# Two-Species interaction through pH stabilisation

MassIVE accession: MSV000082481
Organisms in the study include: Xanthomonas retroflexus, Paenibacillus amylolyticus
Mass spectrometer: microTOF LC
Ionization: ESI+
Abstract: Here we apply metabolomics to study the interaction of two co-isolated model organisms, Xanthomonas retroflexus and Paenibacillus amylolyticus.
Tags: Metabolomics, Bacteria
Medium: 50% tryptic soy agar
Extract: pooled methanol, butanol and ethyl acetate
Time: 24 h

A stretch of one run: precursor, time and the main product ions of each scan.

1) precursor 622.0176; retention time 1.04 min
- mz 540.0047 abund 100
- mz 477.9911 abund 40
- mz 558.0191 abund 31
- mz 475.9912 abund 25
- mz 393.9692 abund 20
- mz 415.9712 abund 19
- mz 269.9381 abund 19
- mz 287.9505 abund 18
- mz 413.9800 abund 18
- mz 331.9559 abund 17
- mz 455.9891 abund 16
- mz 245.9418 abund 12
- mz 329.9603 abund 11
- mz 126.0008 abund 11
- mz 289.9480 abund 10
- mz 457.9851 abund 10
- mz 248.9190 abund 10

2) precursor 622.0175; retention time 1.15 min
- mz 540.0048 abund 100
- mz 477.9870 abund 32
- mz 558.0175 abund 32
- mz 413.9780 abund 28
- mz 475.9895 abund 27
- mz 393.9701 abund 25
- mz 415.9721 abund 17
- mz 455.9877 abund 16
- mz 541.0071 abund 14
- mz 289.9453 abund 13
- mz 331.9548 abund 11
- mz 269.9356 abund 10
- mz 290.9276 abund 9
- mz 311.9516 abund 8
- mz 351.9660 abund 8
- mz 287.9521 abund 8

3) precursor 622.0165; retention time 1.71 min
- mz 540.0044 abund 100
- mz 477.9855 abund 37
- mz 393.9735 abund 34
- mz 558.0128 abund 25
- mz 413.9740 abund 24
- mz 475.9893 abund 23
- mz 455.9825 abund 19
- mz 289.9459 abund 19
- mz 331.9559 abund 18
- mz 541.0072 abund 17
- mz 415.9721 abund 16
- mz 245.9428 abund 12
- mz 353.9500 abund 11
- mz 269.9432 abund 11
- mz 391.9711 abund 10
- mz 290.9318 abund 9
- mz 126.0022 abund 9
- mz 287.9534 abund 8

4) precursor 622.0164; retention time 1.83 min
- mz 540.0081 abund 100
- mz 558.0198 abund 43
- mz 477.9879 abund 35
- mz 455.9882 abund 29
- mz 393.9733 abund 29
- mz 331.9583 abund 29
- mz 475.9930 abund 28
- mz 413.9770 abund 25
- mz 415.9742 abund 23
- mz 269.9391 abund 22
- mz 289.9468 abund 18
- mz 290.9283 abund 15
- mz 287.9550 abund 14
- mz 349.9687 abund 13
- mz 292.9276 abund 12
- mz 267.9416 abund 11
- mz 541.0116 abund 11
- mz 353.9580 abund 10

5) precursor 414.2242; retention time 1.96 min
- mz 244.1339 abund 100
- mz 147.0835 abund 39
- mz 143.1234 abund 18
- mz 227.1094 abund 17
- mz 245.1325 abund 16
- mz 130.0564 abund 13
- mz 110.0809 abund 8
- mz 197.1359 abund 8
- mz 155.0858 abund 7
- mz 226.1226 abund 6
- mz 211.1467 abund 6
- mz 183.1513 abund 5

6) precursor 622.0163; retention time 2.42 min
- mz 540.0074 abund 100
- mz 477.9883 abund 50
- mz 558.0146 abund 32
- mz 393.9697 abund 28
- mz 413.9741 abund 23
- mz 331.9576 abund 22
- mz 475.9948 abund 20
- mz 351.9624 abund 19
- mz 455.9850 abund 17
- mz 289.9484 abund 16
- mz 415.9787 abund 14
- mz 541.0036 abund 13
- mz 287.9509 abund 12
- mz 244.1338 abund 12
- mz 188.0780 abund 10
- mz 267.9449 abund 9
- mz 478.9947 abund 9
- mz 329.9590 abund 9

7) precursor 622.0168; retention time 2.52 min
- mz 540.0035 abund 100
- mz 477.9883 abund 42
- mz 393.9704 abund 28
- mz 558.0192 abund 24
- mz 475.9908 abund 24
- mz 331.9559 abund 18
- mz 455.9902 abund 16
- mz 244.1322 abund 14
- mz 413.9783 abund 13
- mz 269.9417 abund 13
- mz 351.9601 abund 12
- mz 415.9749 abund 11
- mz 541.0080 abund 11
- mz 155.0875 abund 10
- mz 197.1326 abund 9
- mz 371.9633 abund 9
- mz 243.1359 abund 9
- mz 189.0946 abund 8

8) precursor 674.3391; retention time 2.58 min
- mz 244.1346 abund 100
- mz 233.1335 abund 14
- mz 245.1365 abund 13
- mz 261.1285 abund 11
- mz 147.0835 abund 8
- mz 504.2461 abund 7
- mz 268.1690 abund 6
- mz 407.1937 abund 5
- mz 227.1086 abund 5
- mz 234.1359 abund 3
- mz 505.2484 abund 2

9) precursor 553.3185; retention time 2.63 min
- mz 244.1348 abund 100
- mz 211.1500 abund 26
- mz 147.0836 abund 17
- mz 183.1558 abund 14
- mz 245.1371 abund 14
- mz 227.1078 abund 9
- mz 130.0586 abund 4
- mz 169.1390 abund 4
- mz 310.2148 abund 4
- mz 212.1518 abund 4
- mz 292.2060 abund 3
- mz 197.1346 abund 3
- mz 343.2013 abund 2

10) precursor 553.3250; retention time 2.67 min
- mz 244.1350 abund 100
- mz 211.1504 abund 23
- mz 245.1368 abund 12
- mz 147.0836 abund 11
- mz 183.1555 abund 7
- mz 227.1093 abund 7
- mz 310.2142 abund 5
- mz 212.1508 abund 3
- mz 292.2069 abund 3
- mz 343.1963 abund 3
- mz 440.2502 abund 2
- mz 197.1342 abund 2
- mz 553.3328 abund 2

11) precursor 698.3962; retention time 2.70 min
- mz 312.1958 abund 100
- mz 217.1253 abund 46
- mz 318.1691 abund 41
- mz 211.1495 abund 35
- mz 183.1552 abund 27
- mz 528.3029 abund 21
- mz 268.1716 abund 17
- mz 383.2315 abund 16
- mz 313.1969 abund 15
- mz 294.1847 abund 14
- mz 529.3044 abund 8
- mz 215.1448 abund 7
- mz 218.1261 abund 7
- mz 510.2901 abund 6
- mz 482.2953 abund 6
- mz 365.2224 abund 6
- mz 199.1148 abund 5
- mz 171.1166 abund 5

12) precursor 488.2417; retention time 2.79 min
- mz 244.1339 abund 100
- mz 341.1826 abund 69
- mz 229.1595 abund 59
- mz 120.0897 abund 44
- mz 217.1402 abund 38
- mz 211.1489 abund 36
- mz 245.1330 abund 29
- mz 235.1483 abund 16
- mz 136.0844 abund 15
- mz 342.1864 abund 14
- mz 279.1630 abund 14
- mz 233.1399 abund 11
- mz 147.0852 abund 10
- mz 218.1454 abund 10
- mz 130.0598 abund 10
- mz 231.1157 abund 9
- mz 166.0896 abund 8
- mz 121.0894 abund 7
